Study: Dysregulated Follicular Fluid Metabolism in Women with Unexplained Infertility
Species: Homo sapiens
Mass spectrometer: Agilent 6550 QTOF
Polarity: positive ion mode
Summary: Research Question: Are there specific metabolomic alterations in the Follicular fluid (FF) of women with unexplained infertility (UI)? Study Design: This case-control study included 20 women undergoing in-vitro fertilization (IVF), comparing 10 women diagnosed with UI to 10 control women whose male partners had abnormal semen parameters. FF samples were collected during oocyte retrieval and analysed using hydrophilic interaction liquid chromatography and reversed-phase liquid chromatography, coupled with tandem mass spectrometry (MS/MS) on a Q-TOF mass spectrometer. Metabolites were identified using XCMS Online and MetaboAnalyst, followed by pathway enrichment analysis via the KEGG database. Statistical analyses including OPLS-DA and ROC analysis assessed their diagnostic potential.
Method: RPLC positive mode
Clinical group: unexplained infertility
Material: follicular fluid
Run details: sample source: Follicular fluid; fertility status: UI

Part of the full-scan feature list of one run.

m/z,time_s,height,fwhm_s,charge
452.387,1004,3.5e3,246,-
790.561,1004,3.1e3,20,-
909.531,1004,2.9e3,229,-
362.227,1004,2.7e3,47,-
805.605,1004,2.5e3,71,-
940.534,1004,2.1e3,15,-
575.494,1004,2.0e3,15,-
336.320,1004,1.8e3,179,-
964.457,1007,1.6e4,22,1
675.534,1007,1.2e4,22,1
990.461,1007,1.1e4,22,1
992.477,1007,1.0e4,20,1
988.456,1007,8.1e3,22,1
725.546,1007,7.7e3,249,1
689.549,1007,5.7e3,27,1
911.457,1007,5.1e3,22,-
909.453,1007,4.5e3,22,-
883.423,1007,3.7e3,20,-
717.579,1007,2.9e3,20,-
398.756,1007,2.9e3,37,-
913.460,1007,2.9e3,17,-
938.531,1007,2.8e3,15,-
907.430,1007,2.2e3,17,-
952.450,1007,2.0e3,17,-
828.428,1012,5.2e3,19,-
536.346,1012,3.4e3,26,-
885.427,1012,3.4e3,17,-
673.519,1012,2.6e3,97,-
592.460,1012,2.3e3,15,-
314.227,1012,1.9e3,24,-
591.255,1012,1.8e3,35,-
730.254,1017,1.6e4,22,1
572.362,1017,1.5e4,19,1
566.313,1017,1.3e4,22,1
570.255,1017,1.2e4,22,1
613.249,1017,1.1e4,22,1
550.374,1017,9.6e3,19,1
506.351,1017,8.4e3,26,-
752.230,1017,5.8e3,16,1
502.321,1017,5.8e3,24,1
